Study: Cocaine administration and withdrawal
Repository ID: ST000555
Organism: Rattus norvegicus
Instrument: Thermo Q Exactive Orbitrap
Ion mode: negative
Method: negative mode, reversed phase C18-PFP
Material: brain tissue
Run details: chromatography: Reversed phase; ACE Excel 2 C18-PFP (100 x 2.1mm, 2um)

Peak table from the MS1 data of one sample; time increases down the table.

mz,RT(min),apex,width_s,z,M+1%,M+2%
957.7,5.82,2.2e4,6,-,-,-
939.8,5.82,2.1e4,6,-,-,-
884.3,5.82,2.0e4,3,-,-,-
308.4,5.82,1.7e4,3,-,-,-
994.7,5.82,1.4e4,4,-,-,-
953.1,5.82,1.1e4,5,-,-,-
803.6,5.82,9.1e3,4,-,-,-
377.3,5.82,9.0e3,8,-,-,-
710.5,5.82,6.2e3,2,-,-,-
918.3,5.83,2.4e4,4,-,-,-
898.1,5.83,2.1e4,7,-,-,-
943.9,5.83,1.9e4,5,-,-,-
932.5,5.83,1.1e4,5,-,-,-
825.6,5.83,1.0e4,7,-,-,-
934.4,5.83,7.6e3,2,-,-,-
744.8,5.83,7.6e3,7,-,-,-
505.2,5.83,6.6e3,6,-,-,-
424.5,5.83,6.4e3,9,-,-,-
858.5,5.83,3.1e4,17,-,-,-
979.5,5.83,2.1e4,3,1,98,-
912.3,5.83,1.7e4,7,-,-,-
870.4,5.83,1.6e4,16,-,-,-
473.4,5.83,1.4e4,5,-,-,-
972.2,5.83,1.3e4,5,-,-,-
227.3,5.83,1.3e4,8,-,-,-
712.7,5.83,1.2e4,6,-,-,-
273.2,5.83,1.1e4,2,-,-,-
786.5,5.83,1.0e4,6,-,-,-
777.1,5.83,8.3e3,4,-,-,-
618.5,5.83,8.1e3,2,-,-,-
780.5,5.83,7.6e3,6,-,-,-
477.5,5.83,7.5e3,2,-,-,-
379.2,5.83,7.4e3,6,-,-,-
962.0,5.83,6.2e3,6,-,-,-
570.4,5.83,6.1e3,6,-,-,-
393.5,5.84,3.1e4,3,-,-,-
291.3,5.84,2.7e4,2,-,-,-
443.4,5.84,1.9e4,1,-,-,-
958.9,5.84,1.8e4,3,-,-,-
382.8,5.84,1.8e4,3,-,-,-
773.6,5.84,1.6e4,3,-,-,-
368.7,5.84,1.3e4,2,-,-,-
352.3,5.84,1.3e4,5,-,-,-
448.7,5.84,1.2e4,2,-,-,-
968.4,5.84,9.6e3,5,-,-,-
687.4,5.84,9.1e3,3,-,-,-
701.5,5.84,8.9e3,2,1,62,-
639.6,5.84,7.4e3,7,-,-,-
568.0,5.84,6.7e3,3,-,-,-
355.2,5.84,6.4e3,4,-,-,-
383.2,5.85,1.9e4,4,-,-,-
793.0,5.85,1.5e4,3,-,-,-
845.6,5.85,1.4e4,6,-,-,-
570.0,5.85,1.3e4,2,-,-,-
870.0,5.85,1.3e4,5,-,-,-
982.0,5.85,9.9e3,4,-,-,-
842.0,5.85,9.4e3,3,-,-,-
449.5,5.85,8.9e3,3,-,-,-
933.6,5.85,7.0e3,5,-,-,-
680.4,5.85,5.9e3,6,-,-,-
507.5,5.85,3.7e4,4,1,50,18
846.6,5.85,2.1e4,6,-,-,-
556.1,5.85,1.9e4,4,-,-,-
792.7,5.85,1.9e4,3,-,-,-
837.4,5.85,1.8e4,3,-,-,-
871.1,5.85,1.8e4,5,-,-,-
936.1,5.85,1.7e4,2,-,-,-
397.0,5.85,1.5e4,5,-,-,-
893.2,5.85,1.5e4,11,-,-,-
983.9,5.85,8.9e3,15,-,-,-
317.4,5.85,8.8e3,3,-,-,-
671.6,5.85,8.7e3,2,-,-,-
804.7,5.85,8.0e3,3,-,-,-
781.6,5.85,6.7e3,7,-,-,-
897.4,5.86,2.7e4,11,-,-,-
946.3,5.86,1.6e4,2,-,-,-
751.9,5.86,1.3e4,7,-,-,-
341.3,5.86,7.1e3,5,-,-,-
616.5,5.86,6.0e3,6,-,-,-
740.7,5.86,5.6e3,1,-,-,-
821.6,5.87,2.6e4,2,-,-,-
428.9,5.87,2.0e4,4,-,-,-
928.0,5.87,1.2e4,6,-,-,-
730.2,5.87,1.1e4,6,-,-,-
452.4,5.87,6.8e3,3,-,-,-
457.6,5.87,6.8e3,3,-,-,-
161.1,5.87,6.3e3,4,-,-,-
427.4,5.87,5.6e3,3,-,-,-
871.5,5.88,2.7e4,4,-,-,-
385.0,5.88,1.8e4,4,1,24,-
959.3,5.88,1.5e4,5,-,-,-
926.1,5.88,1.3e4,11,-,-,-
630.9,5.88,1.3e4,7,-,-,-
868.3,5.88,1.2e4,3,-,-,-
715.8,5.88,9.1e3,6,-,-,-
788.4,5.88,6.1e3,4,-,-,-
853.6,5.89,2.9e4,3,1,60,-
938.3,5.89,1.7e4,1,-,-,-
967.8,5.89,1.5e4,3,-,-,-
952.8,5.89,1.2e4,2,-,-,-
951.5,5.89,9.2e3,1,-,-,-
795.1,5.89,8.4e3,2,-,-,-
653.6,5.89,5.8e3,4,-,-,-
758.0,5.89,5.8e3,4,-,-,-
282.3,5.89,9.0e3,3,-,-,-
678.1,5.89,8.9e3,3,-,-,-
839.6,5.89,8.1e3,3,-,-,-
842.4,5.89,7.1e3,2,-,-,-
962.9,5.89,6.9e3,1,-,-,-
557.5,5.90,2.8e4,6,-,-,-
356.2,5.90,2.4e4,2,-,-,-
827.6,5.90,1.7e4,4,-,-,-
920.1,5.90,1.2e4,21,-,-,-
733.8,5.90,5.9e3,5,-,-,-
924.0,5.91,3.7e4,6,1,41,-
883.2,5.91,3.5e4,4,-,-,-
896.3,5.91,3.5e4,4,-,-,-
956.8,5.91,2.8e4,3,-,-,-
944.1,5.91,2.4e4,6,1,80,-
918.8,5.91,1.8e4,3,-,-,-
714.8,5.91,1.6e4,5,-,-,-
399.6,5.91,1.6e4,3,-,-,-
929.5,5.91,1.6e4,3,-,-,-
943.0,5.91,1.5e4,9,-,-,-
980.9,5.91,1.0e4,7,-,-,-
747.8,5.91,8.3e3,4,-,-,-
731.2,5.91,8.1e3,4,-,-,-
736.6,5.91,7.7e3,3,-,-,-
622.7,5.91,7.2e3,4,-,-,-
772.7,5.91,6.8e3,5,-,-,-
523.4,5.91,6.3e3,13,-,-,-
710.5,5.91,5.9e3,6,-,-,-
598.1,5.91,5.9e3,2,-,-,-
896.1,5.91,3.3e4,12,-,-,-
173.0,5.91,2.0e4,25,-,-,-
850.7,5.91,1.8e4,5,-,-,-
940.0,5.91,1.4e4,6,1,67,-
672.7,5.91,1.4e4,5,-,-,-
326.4,5.91,1.3e4,6,-,-,-
905.4,5.91,1.3e4,8,-,-,-
971.8,5.91,1.2e4,3,-,-,-
935.2,5.91,1.1e4,9,-,-,-
933.0,5.91,9.1e3,10,-,-,-
374.7,5.91,7.9e3,3,-,-,-
999.7,5.91,7.6e3,10,-,-,-
265.1,5.91,6.9e3,3,-,-,-
708.7,5.91,6.8e3,7,-,-,-
565.8,5.91,6.3e3,3,-,-,-
833.7,5.92,4.1e4,9,-,-,-
882.4,5.92,2.5e4,6,-,-,-
596.0,5.92,2.5e4,2,-,-,-
689.6,5.92,1.7e4,6,-,-,-
691.0,5.92,1.3e4,5,-,-,-
946.4,5.92,1.2e4,2,-,-,-
241.3,5.92,1.1e4,3,-,-,-
183.1,5.92,1.0e4,6,-,-,-
462.3,5.92,1.0e4,3,-,-,-
950.3,5.92,9.2e3,7,-,-,-
420.1,5.92,8.6e3,3,-,-,-
921.3,5.92,8.2e3,9,1,87,-
852.6,5.92,7.6e3,6,-,-,-
466.5,5.92,7.2e3,4,-,-,-
907.9,5.92,7.1e3,6,-,-,-
574.9,5.92,5.9e3,2,-,-,-
829.6,5.93,2.4e4,10,-,-,-
885.1,5.93,2.2e4,4,-,-,-
830.6,5.93,2.2e4,13,-,-,-
337.4,5.93,2.0e4,4,1,33,-
931.2,5.93,1.6e4,2,-,-,-
955.2,5.93,1.5e4,6,-,-,-
869.5,5.93,1.4e4,7,-,-,-
824.5,5.93,1.2e4,18,-,-,-
973.5,5.93,1.1e4,7,-,-,-
930.3,5.93,1.0e4,3,-,-,-
961.5,5.93,9.9e3,5,-,-,-
926.8,5.93,9.0e3,5,-,-,-
771.4,5.93,8.9e3,4,-,-,-
934.1,5.93,8.8e3,6,-,-,-
562.6,5.93,8.6e3,6,-,-,-
467.4,5.93,7.9e3,4,-,-,-
676.8,5.93,6.8e3,14,-,-,-
720.7,5.93,6.4e3,6,-,-,-
403.4,5.93,3.7e4,2,-,-,-
558.6,5.93,1.4e4,6,-,-,-
734.7,5.93,1.2e4,8,-,-,-
301.2,5.93,1.1e4,3,-,-,-
989.0,5.93,9.0e3,2,1,59,-
993.0,5.93,8.4e3,3,-,-,-
746.1,5.93,8.2e3,4,1,63,-
753.4,5.93,7.2e3,2,-,-,-
755.6,5.93,6.2e3,18,-,-,-
894.3,5.94,1.5e4,4,-,-,-
994.5,5.94,1.2e4,10,-,-,-
382.2,5.94,1.1e4,3,-,-,-
794.8,5.94,1.1e4,3,-,-,-
844.7,5.94,1.1e4,12,-,-,-
821.3,5.94,1.0e4,2,-,-,-
793.4,5.94,1.0e4,3,-,-,-
947.1,5.94,9.5e3,7,1,86,-
881.9,5.94,9.4e3,3,-,-,-
